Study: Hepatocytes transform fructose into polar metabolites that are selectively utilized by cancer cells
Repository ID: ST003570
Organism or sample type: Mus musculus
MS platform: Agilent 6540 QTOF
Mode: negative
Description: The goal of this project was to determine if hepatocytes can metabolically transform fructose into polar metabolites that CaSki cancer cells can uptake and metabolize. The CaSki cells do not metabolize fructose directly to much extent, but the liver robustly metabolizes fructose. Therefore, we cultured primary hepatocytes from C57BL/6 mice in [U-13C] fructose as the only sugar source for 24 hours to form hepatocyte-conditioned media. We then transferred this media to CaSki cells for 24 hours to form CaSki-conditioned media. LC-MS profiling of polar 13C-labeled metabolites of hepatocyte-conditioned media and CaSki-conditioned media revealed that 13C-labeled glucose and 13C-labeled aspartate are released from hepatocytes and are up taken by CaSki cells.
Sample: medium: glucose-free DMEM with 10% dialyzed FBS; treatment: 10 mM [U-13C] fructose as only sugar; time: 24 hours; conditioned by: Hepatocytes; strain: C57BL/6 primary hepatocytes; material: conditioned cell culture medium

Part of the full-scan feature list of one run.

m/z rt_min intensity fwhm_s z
120.041 8.74 5.6e3 17 -
552.196 8.74 5.1e3 9 -
105.039 8.74 4.6e3 17 -
131.038 8.74 4.2e3 15 1
283.039 8.74 3.7e3 10 -
219.048 8.74 3.3e3 20 -
562.227 8.74 3.2e3 9 1
115.033 8.74 3.0e3 14 -
549.187 8.74 2.7e3 9 -
179.059 8.76 7.0e4 16 1
367.111 8.76 5.9e4 11 -
89.025 8.76 5.9e4 15 1
372.130 8.76 4.0e4 11 -
376.141 8.76 3.8e4 11 1
369.122 8.76 2.2e4 11 -
161.048 8.76 1.5e4 16 1
368.121 8.76 1.5e4 12 -
366.116 8.76 1.4e4 12 -
553.195 8.76 1.1e4 9 1
59.014 8.76 9.7e3 17 -
556.205 8.76 8.9e3 9 1
71.014 8.76 8.4e3 14 -
559.215 8.76 8.0e3 9 1
143.037 8.76 7.4e3 16 -
149.054 8.76 6.8e3 17 -
550.185 8.76 6.3e3 9 1
558.214 8.76 5.5e3 9 -
555.204 8.76 5.2e3 9 -
547.175 8.76 4.1e3 10 1
146.047 8.76 3.2e3 21 -
116.036 8.76 3.2e3 15 -
289.056 8.76 2.4e3 16 -
364.143 8.76 2.2e3 15 -
165.058 8.76 2.1e3 4 -
113.026 8.78 9.5e3 16 1
101.023 8.78 8.0e3 51 -
359.124 8.78 6.1e3 15 1
223.053 8.78 6.1e3 20 -
104.036 8.78 2.7e3 19 -
61.989 8.79 2.6e4 29 -
242.055 8.79 1.2e4 30 1
275.059 8.79 2.3e3 10 -
175.063 8.79 2.0e3 16 -
245.065 8.81 5.9e3 54 -
243.059 8.81 2.1e3 10 -
334.130 8.84 1.7e4 13 1
337.140 8.84 9.2e3 12 1
154.065 8.86 5.8e4 18 1
340.150 8.86 1.2e4 14 1
339.146 8.86 2.8e3 17 -
318.100 8.99 4.7e3 10 -
171.007 9.01 2.3e3 8 -
562.878 9.06 2.1e3 131 -
267.016 9.19 2.3e3 11 -
146.048 9.23 9.4e4 10 1
150.059 9.23 3.6e3 11 -
149.058 9.24 4.7e3 11 -
452.099 9.26 9.2e3 11 1
188.059 9.28 4.9e3 8 -
173.059 9.29 1.5e4 10 -
145.064 9.31 2.9e4 9 -
394.979 9.31 2.9e3 382 -
265.086 9.38 2.7e3 12 1
230.997 9.44 2.5e3 18 -
172.966 9.44 2.5e3 11 -
145.014 9.48 4.6e3 20 -
172.028 9.48 3.8e3 12 -
341.114 9.48 2.3e3 13 -
132.032 9.49 6.4e3 9 -
135.042 9.51 3.3e3 11 -
172.963 9.51 2.8e3 43 -
76.971 9.56 3.1e3 273 -
160.064 9.56 2.4e3 8 -
94.982 9.58 2.2e4 311 -
296.042 9.61 6.3e3 11 1
244.063 9.61 3.4e3 11 -
129.022 9.61 2.6e3 9 -
363.988 9.66 2.1e3 16 -
190.021 9.68 3.3e4 12 -
193.031 9.69 2.6e4 12 1
112.042 9.69 2.0e4 12 1
115.052 9.69 1.6e4 12 -
192.025 9.69 5.1e3 14 -
104.037 9.69 3.4e3 11 1
172.961 9.83 2.4e3 8 -
244.988 9.86 3.0e3 12 -
88.989 9.88 4.9e3 34 -
199.973 9.89 1.1e4 11 1
238.983 9.89 3.5e3 64 -
103.005 9.96 5.4e3 15 -
166.017 9.96 3.2e3 9 -
174.044 9.98 9.3e3 10 -
117.020 9.99 3.3e3 12 -
174.091 10.03 1.8e4 10 -
175.088 10.03 2.2e3 11 -
253.036 10.09 4.8e3 10 1
148.027 10.14 1.6e4 11 -
102.029 10.14 7.3e3 12 -
145.017 10.16 3.0e5 11 1
101.025 10.16 3.7e4 12 -
